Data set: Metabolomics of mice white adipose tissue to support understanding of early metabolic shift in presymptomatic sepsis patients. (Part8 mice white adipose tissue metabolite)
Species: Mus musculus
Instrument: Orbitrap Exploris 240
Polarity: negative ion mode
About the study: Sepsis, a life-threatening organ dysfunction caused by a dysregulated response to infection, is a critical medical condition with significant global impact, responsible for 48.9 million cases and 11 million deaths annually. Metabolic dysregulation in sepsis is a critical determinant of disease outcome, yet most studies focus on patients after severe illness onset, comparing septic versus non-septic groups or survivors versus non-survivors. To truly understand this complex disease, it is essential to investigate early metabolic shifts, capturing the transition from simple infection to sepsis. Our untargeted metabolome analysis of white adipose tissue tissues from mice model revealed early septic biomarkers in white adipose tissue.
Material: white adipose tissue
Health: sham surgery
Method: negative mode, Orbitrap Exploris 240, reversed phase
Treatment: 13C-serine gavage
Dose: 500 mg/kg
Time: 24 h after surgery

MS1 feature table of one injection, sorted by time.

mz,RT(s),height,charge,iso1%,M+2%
377.089,252,9.4e4,-,-,-
255.960,252,8.7e4,-,-,-
392.945,252,8.7e4,-,-,-
344.006,252,7.5e4,-,-,-
507.037,252,7.4e4,-,-,-
287.987,252,7.4e4,-,-,-
396.076,252,6.9e4,-,-,-
232.028,252,6.9e4,-,-,-
256.948,252,6.6e4,-,-,-
257.957,252,6.3e4,-,-,-
317.021,252,6.0e4,-,-,-
248.023,252,5.9e4,-,-,-
293.008,252,5.7e4,-,-,-
449.093,252,5.7e4,-,-,-
219.983,252,5.7e4,-,-,-
274.023,252,5.6e4,-,-,-
419.082,252,5.3e4,-,-,-
319.036,252,5.3e4,-,-,-
89.024,253,3.3e5,-,-,-
219.081,253,3.2e5,1,9,-
403.087,253,2.1e5,1,17,-
317.998,253,1.7e5,-,-,-
145.941,253,5.4e4,-,-,-
288.995,253,5.4e4,-,-,-
256.031,253,5.1e4,-,-,-
102.949,253,3.2e5,-,-,-
342.997,253,2.3e5,-,-,-
136.910,253,1.9e5,-,-,-
307.969,253,1.6e5,-,-,-
235.076,253,1.2e5,-,-,-
349.868,253,1.2e5,1,20,-
332.969,253,6.9e4,-,-,-
146.935,253,5.9e4,-,-,-
146.931,253,5.8e4,-,-,-
126.881,254,1.9e5,-,-,-
170.871,254,1.5e5,-,-,-
128.878,254,1.2e5,-,-,-
172.868,254,1.0e5,-,-,-
343.946,254,7.9e4,-,-,-
153.900,254,5.7e4,-,-,-
197.890,254,5.1e4,-,-,-
162.893,255,7.7e4,-,-,-
362.042,255,5.9e4,-,-,-
352.013,255,5.4e4,-,-,-
217.119,255,3.9e5,1,12,-
102.949,256,3.0e5,-,-,-
239.903,257,1.8e5,-,-,-
234.956,257,1.1e5,-,-,-
274.974,257,1.0e5,-,-,-
279.954,257,9.8e4,-,-,-
257.914,257,8.8e4,-,-,-
380.886,257,7.6e4,-,-,-
325.959,257,6.3e4,-,-,-
130.051,257,5.9e4,-,-,-
275.919,257,5.4e4,-,-,-
264.945,257,5.1e4,-,-,-
117.019,258,1.8e5,-,-,-
286.189,258,1.6e5,-,-,-
303.914,258,8.5e4,-,-,-
241.884,258,6.9e4,-,-,-
323.029,258,5.4e4,-,-,-
251.913,258,5.1e4,-,-,-
275.880,258,5.1e4,-,-,-
234.928,259,7.3e4,-,-,-
187.861,259,8.8e4,-,-,-
238.858,259,5.5e4,-,-,-
189.858,259,5.3e4,-,-,-
229.874,260,2.2e5,-,-,-
180.973,260,1.0e5,-,-,-
326.830,260,8.8e4,-,-,-
231.871,260,7.7e4,-,-,-
221.842,261,1.4e5,-,-,-
223.902,261,9.9e4,-,-,-
248.904,261,8.6e4,-,-,-
153.912,261,8.1e4,-,-,-
133.907,261,7.7e4,-,-,-
252.916,261,5.8e4,-,-,-
453.786,261,5.2e4,-,-,-
205.840,261,3.7e5,-,-,-
207.837,261,3.4e5,-,-,-
197.902,261,2.8e5,-,-,-
219.845,261,2.2e5,-,-,-
163.847,261,1.6e5,-,-,-
209.834,261,1.4e5,-,-,-
161.850,261,1.4e5,-,-,-
219.863,261,1.3e5,-,-,-
199.899,261,1.1e5,-,-,-
238.875,261,1.1e5,-,-,-
187.874,261,9.8e4,-,-,-
293.885,261,8.7e4,-,-,-
197.808,261,8.3e4,-,-,-
213.873,261,7.1e4,-,-,-
189.871,261,7.0e4,-,-,-
255.822,261,6.9e4,-,-,-
195.811,261,6.8e4,-,-,-
257.819,261,6.5e4,-,-,-
228.846,261,6.5e4,-,-,-
283.856,261,6.2e4,-,-,-
123.878,261,6.1e4,-,-,-
265.890,261,5.8e4,-,-,-
211.918,261,5.4e4,-,-,-
170.833,262,7.3e4,-,-,-
262.087,264,2.0e5,1,6,-
226.083,264,1.8e5,-,-,-
272.089,264,1.2e5,-,-,-
244.130,264,1.2e5,-,-,-
362.042,264,8.3e4,-,-,-
341.984,264,6.9e4,-,-,-
352.013,264,5.2e4,-,-,-
325.997,264,3.4e5,1,12,10
483.928,264,2.3e5,1,33,-
461.065,264,2.0e5,-,-,-
460.057,264,1.8e5,-,-,-
315.968,264,1.7e5,-,-,-
305.939,264,1.6e5,-,-,-
307.937,264,9.8e4,-,-,-
370.994,264,8.9e4,-,-,-
334.005,264,8.4e4,-,-,-
425.922,264,8.4e4,-,-,-
187.109,264,8.0e4,-,-,-
367.000,264,7.7e4,-,-,-
451.036,264,7.7e4,-,-,-
157.931,264,6.1e4,-,-,-
437.922,264,5.8e4,-,-,-
383.123,264,5.4e4,-,-,-
280.999,264,5.1e4,-,-,-
314.960,265,9.6e4,-,-,-
336.168,266,1.8e5,-,-,-
360.965,266,6.0e4,-,-,-
302.136,266,5.3e4,-,-,-
346.125,266,5.2e4,-,-,-
205.065,266,1.7e5,-,-,-
572.081,266,1.7e5,1,22,-
231.099,266,7.6e4,-,-,-
153.900,266,6.3e4,-,-,-
180.900,267,2.0e5,-,-,-
155.874,267,1.7e5,-,-,-
136.863,267,1.2e5,-,-,-
326.830,267,9.0e4,-,-,-
231.871,267,7.3e4,-,-,-
223.902,267,6.6e4,-,-,-
138.907,267,6.2e4,-,-,-
182.897,267,5.8e4,-,-,-
193.877,267,5.4e4,-,-,-
227.894,268,3.6e5,-,-,-
132.868,268,3.6e5,-,-,-
160.842,268,3.0e5,1,4,102
134.865,268,2.8e5,-,-,-
267.146,268,2.4e5,1,11,-
336.859,268,2.3e5,1,12,-
197.902,268,2.0e5,-,-,-
229.874,268,2.0e5,-,-,-
126.881,268,2.0e5,-,-,-
205.840,268,1.9e5,-,-,-
364.003,268,1.8e5,-,-,-
207.837,268,1.8e5,-,-,-
170.871,268,1.7e5,-,-,-
353.974,268,1.6e5,-,-,-
219.845,268,1.5e5,-,-,-
128.878,268,1.3e5,-,-,-
172.868,268,1.2e5,-,-,-
221.843,268,1.2e5,-,-,-
157.872,268,1.2e5,-,-,-
164.836,268,1.1e5,-,-,-
187.861,268,9.8e4,-,-,-
343.946,268,9.4e4,-,-,-
123.902,268,9.2e4,-,-,-
308.162,268,8.4e4,-,-,-
183.848,268,8.1e4,-,-,-
161.850,268,7.3e4,-,-,-
199.899,268,7.2e4,-,-,-
209.834,268,7.0e4,-,-,-
189.858,268,6.8e4,-,-,-
133.907,268,6.6e4,-,-,-
163.847,268,6.5e4,-,-,-
238.858,268,6.3e4,-,-,-
153.912,268,6.1e4,-,-,-
257.819,268,6.0e4,-,-,-
345.943,268,5.9e4,-,-,-
197.890,268,5.8e4,-,-,-
129.867,268,5.7e4,-,-,-
211.918,268,5.6e4,-,-,-
197.808,268,5.3e4,-,-,-
248.904,268,5.3e4,-,-,-
258.916,268,5.3e4,-,-,-
102.949,268,3.2e5,-,-,-
136.910,268,2.0e5,-,-,-
248.887,268,5.9e4,-,-,-
386.241,269,6.3e4,-,-,-
232.931,271,2.6e5,1,13,-
664.057,271,2.5e5,-,-,-
633.128,271,2.1e5,1,30,-
111.009,271,2.1e5,-,-,-
188.941,271,1.9e5,1,20,-
343.995,271,1.4e5,1,15,-
229.937,271,1.4e5,-,-,-
665.564,271,1.3e5,-,-,-
668.069,271,1.3e5,-,-,-
157.931,271,1.1e5,-,-,-
143.952,271,1.1e5,-,-,-
649.094,271,1.0e5,-,-,-
205.035,271,1.0e5,-,-,-
669.064,271,9.5e4,-,-,-
175.942,271,8.7e4,-,-,-
185.947,271,8.6e4,-,-,-
306.077,271,8.3e4,-,-,-
764.989,271,8.3e4,1,61,69
711.071,271,8.2e4,-,-,-
299.919,271,8.1e4,-,-,-
692.025,271,6.3e4,-,-,-
663.068,271,6.0e4,-,-,-
189.940,271,5.5e4,-,-,-
186.934,271,5.1e4,-,-,-
103.040,271,2.5e5,-,-,-
687.047,271,7.1e4,1,45,-
190.072,271,7.1e4,-,-,-
329.220,271,5.3e4,-,-,-
247.962,272,1.8e5,-,-,-
237.934,272,1.4e5,-,-,-
227.905,272,8.3e4,-,-,-
244.130,272,6.2e4,-,-,-
239.931,272,5.6e4,-,-,-
296.956,273,3.8e5,1,10,10
108.020,273,2.7e5,-,-,-
402.984,273,1.8e5,-,-,-
152.023,273,1.4e5,-,-,-
337.960,273,1.1e5,-,-,-
364.981,273,7.2e4,-,-,-
386.241,273,6.3e4,-,-,-
279.954,273,6.0e4,-,-,-
318.939,273,5.9e4,-,-,-
313.959,274,3.1e5,-,-,-
217.866,274,2.4e5,-,-,-
197.902,274,1.7e5,-,-,-
286.928,274,1.2e5,-,-,-
276.899,274,1.2e5,-,-,-
163.941,274,1.2e5,-,-,-
341.954,274,1.1e5,-,-,-
303.930,274,1.1e5,-,-,-
143.935,274,9.2e4,-,-,-
250.951,274,9.1e4,-,-,-
288.120,274,8.6e4,-,-,-
278.896,274,7.8e4,-,-,-
396.881,274,6.9e4,-,-,-
248.904,274,6.0e4,-,-,-
442.887,274,5.7e4,-,-,-
303.913,274,5.2e4,-,-,-
413.884,274,5.1e4,-,-,-
227.894,275,2.9e5,-,-,-
248.925,275,2.0e5,-,-,-
250.922,275,1.6e5,-,-,-
257.914,275,8.5e4,-,-,-
295.094,275,3.5e5,-,-,-
281.114,276,3.5e5,-,-,-
383.990,276,2.1e5,-,-,-
116.928,276,2.0e5,-,-,-
162.982,276,1.2e5,-,-,-
390.933,276,1.1e5,-,-,-
365.932,276,9.8e4,-,-,-
455.973,276,8.1e4,-,-,-
356.000,276,7.5e4,-,-,-
187.109,276,7.2e4,-,-,-
445.944,276,6.3e4,-,-,-
500.918,276,5.1e4,-,-,-
540.043,277,3.9e5,-,-,-
403.904,277,3.4e5,-,-,-
359.031,277,3.1e5,-,-,-
576.020,277,3.1e5,1,23,28
405.901,277,2.8e5,-,-,-
488.917,277,1.8e5,-,-,-
111.020,277,1.7e5,-,-,-
302.045,277,1.5e5,-,-,-
407.052,277,1.2e5,1,19,-
332.959,277,1.2e5,-,-,-
371.920,277,1.1e5,-,-,-
385.989,277,1.1e5,-,-,-
331.036,277,1.0e5,-,-,-
407.898,277,9.1e4,-,-,-
375.961,277,7.2e4,-,-,-
410.974,277,6.5e4,-,-,-
110.025,277,5.9e4,-,-,-
490.918,277,5.7e4,-,-,-
437.967,277,5.7e4,-,-,-
427.938,277,5.6e4,-,-,-
400.962,277,5.5e4,-,-,-
487.910,277,5.4e4,-,-,-
336.060,277,2.0e5,-,-,-
129.019,277,5.2e4,-,-,-
103.040,279,2.0e5,-,-,-
276.102,279,1.6e5,-,-,-
336.168,279,1.1e5,-,-,-
345.039,279,7.6e4,-,-,-
377.186,280,1.2e5,-,-,-
403.068,281,1.1e5,-,-,-
393.040,281,7.3e4,-,-,-
453.786,281,6.4e4,-,-,-
368.992,281,9.4e4,-,-,-
379.021,281,8.0e4,-,-,-
358.963,281,7.8e4,-,-,-
280.104,281,5.7e4,-,-,-
396.189,281,5.1e4,-,-,-
464.988,282,1.7e5,-,-,-
444.930,282,1.2e5,-,-,-
263.071,282,1.1e5,-,-,-
454.959,282,1.0e5,-,-,-
245.060,282,8.2e4,-,-,-
332.146,282,6.8e4,-,-,-
419.990,283,2.3e5,-,-,-
565.921,283,1.2e5,-,-,-
247.962,283,9.2e4,-,-,-
237.934,283,7.8e4,-,-,-
409.961,283,6.2e4,-,-,-
227.905,283,5.4e4,-,-,-
102.949,283,3.8e5,-,-,-
336.859,283,2.8e5,1,11,-
136.910,283,2.7e5,-,-,-
258.182,283,2.4e5,-,-,-
197.902,283,2.3e5,-,-,-
239.903,283,2.1e5,-,-,-
157.872,283,1.7e5,-,-,-
231.871,283,1.1e5,-,-,-
182.897,283,9.2e4,-,-,-
257.914,283,8.6e4,-,-,-
161.850,283,8.5e4,-,-,-
92.920,283,6.4e4,-,-,-
91.912,283,5.4e4,-,-,-
161.045,283,5.3e4,-,-,-
134.865,284,3.4e5,-,-,-
155.874,284,2.8e5,-,-,-
229.874,284,2.7e5,-,-,-
207.837,284,2.2e5,-,-,-
205.840,284,2.2e5,-,-,-
219.845,284,2.0e5,-,-,-
128.878,284,1.8e5,-,-,-
172.868,284,1.6e5,-,-,-
211.918,284,1.1e5,-,-,-
134.988,284,9.7e4,-,-,-
163.847,284,8.5e4,-,-,-
199.899,284,8.2e4,-,-,-
167.928,284,6.9e4,-,-,-
129.867,284,6.7e4,-,-,-
193.877,284,6.6e4,-,-,-
133.907,284,6.0e4,-,-,-
416.252,284,5.9e4,1,27,-
159.869,284,5.2e4,-,-,-
210.950,284,5.2e4,-,-,-
126.881,285,2.7e5,-,-,-
170.871,285,2.4e5,-,-,-
292.167,285,2.0e5,1,18,-
249.091,285,1.9e5,-,-,-
197.890,285,9.3e4,-,-,-
240.855,285,5.4e4,-,-,-
366.029,285,3.2e5,-,-,-
356.000,285,3.0e5,1,15,61
376.057,285,2.6e5,-,-,-
187.109,285,1.5e5,-,-,-
136.863,285,1.4e5,-,-,-
331.060,285,1.0e5,-,-,-
368.025,285,9.8e4,-,-,-
153.900,285,8.0e4,-,-,-
163.929,285,6.4e4,-,-,-
346.056,286,1.1e5,-,-,-
238.875,286,6.3e4,-,-,-
316.151,287,6.7e4,-,-,-
375.918,287,9.3e4,-,-,-
339.941,287,7.4e4,-,-,-
377.915,287,7.2e4,-,-,-
349.970,287,6.0e4,-,-,-
251.053,288,2.2e5,1,9,10
420.974,288,1.3e5,-,-,-
357.055,288,1.1e5,1,15,-
301.131,288,7.0e4,-,-,-
477.972,288,5.8e4,-,-,-
274.141,288,5.3e4,-,-,-
461.909,289,2.4e5,-,-,-
436.969,289,2.1e5,-,-,-
426.940,289,2.0e5,-,-,-
463.906,289,1.4e5,-,-,-
481.967,289,1.3e5,1,12,-
462.916,289,1.3e5,-,-,-
471.938,289,1.1e5,-,-,-
536.894,289,9.5e4,-,-,-
499.883,289,7.4e4,-,-,-
497.886,289,6.6e4,-,-,-
317.099,289,6.5e4,-,-,-
346.162,289,6.3e4,-,-,-
435.961,289,6.0e4,-,-,-
521.921,289,5.4e4,-,-,-
286.189,289,2.3e5,1,11,-
309.109,291,2.9e5,-,-,-
414.247,291,7.4e4,-,-,-
180.900,293,2.5e5,-,-,-
343.199,293,8.3e4,-,-,-
258.146,293,6.4e4,-,-,-
210.885,293,5.4e4,-,-,-
376.066,294,1.3e5,-,-,-
302.172,294,7.8e4,-,-,-
656.715,294,5.5e4,1,35,-
315.168,294,5.4e4,-,-,-
252.916,294,5.4e4,-,-,-
